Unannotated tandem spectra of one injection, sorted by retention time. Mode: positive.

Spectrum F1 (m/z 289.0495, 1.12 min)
>10%: 192.033, 261.055, 279.065. <10%: 84.960, 174.023, 215.050, 217.066, 220.028, 233.060, 243.044.

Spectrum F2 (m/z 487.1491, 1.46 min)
>10%: 219.018, 237.028, 261.079, 279.090, 297.100, 441.144. <10%: 98.975, 267.090, 303.090, 321.101.

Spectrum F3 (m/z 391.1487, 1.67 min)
>10%: 149.024, 204.063, 206.042, 391.148. <10%: 179.056, 221.066, 234.072, 299.099, 331.126, 373.139.

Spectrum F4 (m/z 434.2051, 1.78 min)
>10%: 131.049, 137.060, 148.052, 163.039, 163.075, 166.063, 181.086, 237.112, 255.122. <10%: 103.054.

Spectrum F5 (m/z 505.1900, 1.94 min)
>10%: 163.040, 181.053, 213.067, 287.111, 343.129. <10%: 135.045, 241.063.

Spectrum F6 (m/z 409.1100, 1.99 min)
>10%: 185.042, 247.057, 409.107. <10%: 123.930, 149.073, 352.934, 366.714.

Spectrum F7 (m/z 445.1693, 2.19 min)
>10%: 145.029, 163.039, 177.055. <10%: 109.028, 181.049, 210.891, 243.049, 307.080, 325.092, 413.133.

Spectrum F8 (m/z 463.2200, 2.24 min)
>10%: 163.039, 164.042, 463.215. <10%: 91.935, 177.055, 235.249, 301.104, 331.172, 391.196.

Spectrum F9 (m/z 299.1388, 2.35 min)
>10%: 239.119, 267.113, 299.139. <10%: 221.107, 249.102.

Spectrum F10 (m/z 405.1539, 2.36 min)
>10%: 281.093, 309.087, 327.098, 355.093, 405.153. <10%: 253.098, 311.107, 332.051, 337.082, 387.119.

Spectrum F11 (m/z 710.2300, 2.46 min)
>10%: 136.076, 259.107, 293.091, 308.091, 311.102, 339.098, 357.108, 371.124, 517.140, 646.181.

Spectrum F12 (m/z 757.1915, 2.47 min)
>10%: 147.044, 299.055, 329.066, 353.066, 431.098, 449.107. <10%: 119.049, 383.076, 395.077, 413.086.

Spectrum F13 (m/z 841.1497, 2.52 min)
>10%: 351.022, 369.028, 387.039, 393.027, 399.039, 405.046, 411.038, 675.101, 693.116, 795.144.

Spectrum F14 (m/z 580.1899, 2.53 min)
>10%: 163.040, 177.055, 179.055, 316.083, 360.072, 361.079, 392.098, 548.164. <10%: 347.100, 348.108.

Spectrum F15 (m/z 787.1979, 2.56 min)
>10%: 145.028, 163.039, 177.054, 299.055, 313.070, 329.066, 343.081, 353.066, 367.083. <10%: 182.081.

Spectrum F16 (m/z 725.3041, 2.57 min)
>10%: 152.071, 166.086, 172.039, 182.081, 194.081, 204.066, 212.092, 301.118, 325.118, 357.145.

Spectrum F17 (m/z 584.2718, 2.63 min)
>10%: 163.039, 164.042, 165.044. <10%: 81.034, 145.029, 165.128, 181.050, 207.139, 307.081, 325.092.

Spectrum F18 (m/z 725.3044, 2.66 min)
>10%: 152.071, 166.086, 172.040, 182.081, 194.081, 204.066, 212.092, 301.118, 325.118, 333.145.

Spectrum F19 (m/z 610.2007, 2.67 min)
>10%: 163.039, 346.092, 347.099, 363.095, 390.083, 391.090, 421.101, 422.109, 423.116, 578.175.

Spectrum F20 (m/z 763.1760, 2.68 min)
>10%: 147.044, 179.055, 180.060, 234.074, 248.089, 249.093, 389.131, 437.084, 455.097, 763.183.

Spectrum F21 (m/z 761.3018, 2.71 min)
>10%: 179.055, 180.063, 248.089, 380.134, 761.301. <10%: 148.037, 162.053, 222.073, 379.127, 405.163.

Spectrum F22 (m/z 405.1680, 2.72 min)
>10%: 136.076, 285.123, 313.117, 341.113, 345.144, 373.140. <10%: 204.102, 267.113, 295.107, 405.165.

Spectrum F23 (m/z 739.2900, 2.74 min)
>10%: 182.081, 194.081, 204.066, 226.107, 259.107, 301.117, 319.128, 341.112, 371.125, 373.140.

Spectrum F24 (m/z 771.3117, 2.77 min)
>10%: 145.028, 177.055, 182.081, 194.081, 283.060, 313.070, 337.070, 367.081, 415.101, 433.112.

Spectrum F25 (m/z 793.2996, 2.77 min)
>10%: 208.059, 234.074, 793.305. <10%: 179.055, 389.132, 394.114, 555.150, 562.179, 576.206, 761.252.

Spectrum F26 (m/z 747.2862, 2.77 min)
>10%: 179.056, 234.074, 361.080, 393.105, 715.258, 747.285. <10%: 317.090, 391.149, 518.158, 683.229.

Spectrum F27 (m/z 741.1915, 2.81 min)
>10%: 131.049, 147.044, 283.060, 299.055, 313.071, 329.066, 353.066, 395.078, 431.096, 449.110.

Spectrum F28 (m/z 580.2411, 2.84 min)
>10%: 163.039, 177.055, 178.059. <10%: 145.029, 146.032, 181.049, 307.081, 325.093.

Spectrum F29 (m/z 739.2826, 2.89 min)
>10%: 182.081, 341.113, 367.092, 368.101, 369.108, 399.119, 400.127, 401.135, 534.188, 566.214.

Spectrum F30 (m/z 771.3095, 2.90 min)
>10%: 177.055, 182.081, 214.108, 242.102, 538.183. <10%: 136.076, 204.066, 371.125, 506.154, 508.170.

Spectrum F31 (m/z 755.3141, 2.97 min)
>10%: 315.098, 341.114, 347.126, 368.101, 369.109, 387.119, 400.128, 401.134, 534.186, 566.214.

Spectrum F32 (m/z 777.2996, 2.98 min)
>10%: 159.042, 175.036, 391.090, 423.118, 588.193, 777.302. <10%: 432.123, 699.233, 705.831, 749.602.

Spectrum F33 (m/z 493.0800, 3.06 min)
>10%: 196.974, 243.084, 255.016, 272.982, 417.069, 493.077. <10%: 179.008, 261.095, 341.060, 447.208.

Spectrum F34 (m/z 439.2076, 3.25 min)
>10%: 229.097, 245.092, 257.092, 271.108, 281.092, 287.103, 299.102, 300.111, 318.121, 335.125.

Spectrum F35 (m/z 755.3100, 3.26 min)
>10%: 280.119, 287.103, 305.113, 385.105, 417.130, 566.214, 598.240. <10%: 136.075, 306.097, 369.145.

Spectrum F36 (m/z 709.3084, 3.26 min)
>10%: 152.071, 182.082, 194.081, 204.066, 212.092, 301.119. <10%: 166.087, 309.124, 319.130, 333.145.

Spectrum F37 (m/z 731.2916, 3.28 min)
>10%: 175.039, 207.066, 234.074, 391.148. <10%: 119.049, 179.056, 234.097, 363.132, 364.138, 527.363.

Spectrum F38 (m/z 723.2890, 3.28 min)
>10%: 306.097, 534.187, 566.214. <10%: 248.092, 278.067, 280.118, 287.102, 301.118, 474.167, 502.160.

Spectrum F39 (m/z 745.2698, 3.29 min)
>10%: 302.100, 314.063, 329.086, 542.152, 574.181, 588.195, 589.202, 701.239, 745.259. <10%: 557.175.

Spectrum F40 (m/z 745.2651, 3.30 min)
>10%: 302.100, 314.063, 329.087, 542.154, 574.181, 588.195, 589.202, 701.236, 745.258. <10%: 417.147.

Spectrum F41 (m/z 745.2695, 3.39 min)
>10%: 302.100, 314.064, 329.087, 542.155, 574.180, 588.197, 589.206, 745.269. <10%: 327.094, 557.175.

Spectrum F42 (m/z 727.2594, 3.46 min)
>10%: 480.153, 495.178, 524.141, 539.168, 556.171, 570.186, 571.197, 727.258. <10%: 421.100, 512.173.

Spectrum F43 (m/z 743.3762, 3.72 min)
>10%: 351.142, 595.288, 639.276, 683.341, 699.301. <10%: 273.110, 525.208, 539.226, 540.230.

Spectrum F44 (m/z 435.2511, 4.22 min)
>10%: 359.199, 417.240, 435.251. <10%: 85.875, 377.210.

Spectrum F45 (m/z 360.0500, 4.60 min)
>10%: 98.984, 174.992, 176.989, 252.998. <10%: 251.000, 329.006.

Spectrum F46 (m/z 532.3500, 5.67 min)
>10%: 119.086, 263.047, 319.110, 375.172, 431.234, 487.296, 532.354. <10%: 120.089, 213.077, 375.123.

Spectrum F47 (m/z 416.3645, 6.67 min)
>10%: 150.068, 151.076, 152.084, 191.107, 416.365. <10%: 122.073, 123.080, 164.084, 177.091.

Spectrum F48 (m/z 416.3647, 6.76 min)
>10%: 150.068, 151.076, 152.084, 191.107, 416.365. <10%: 122.072, 123.080, 164.083, 177.091.

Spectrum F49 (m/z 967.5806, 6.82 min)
>10%: 325.155, 476.220, 587.250, 597.236, 615.244, 629.263, 657.256, 689.283, 935.556, 967.576.

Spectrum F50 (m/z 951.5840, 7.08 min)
>10%: 325.155, 595.255, 613.263, 641.260, 919.562. <10%: 267.150, 365.239, 535.232, 554.257, 673.285.

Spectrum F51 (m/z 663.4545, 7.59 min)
>10%: 327.078, 383.141, 439.204, 495.266, 551.329, 607.391. <10%: 663.454.

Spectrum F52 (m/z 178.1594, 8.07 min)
>10%: 119.049, 131.974, 149.985, 178.159. <10%: 88.022, 90.948, 113.964, 149.120, 159.968.

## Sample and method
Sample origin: Cucumis melo (melon)
Mass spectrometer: Q Exactive
Run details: time: 5 days; treatment: co-inoculation Pseudomonas chlororaphis 1606 + Bacillus subtilis triple mutant; material: leaves
Dataset: bacterized leaves
Tags: Leaves changes after bacterization
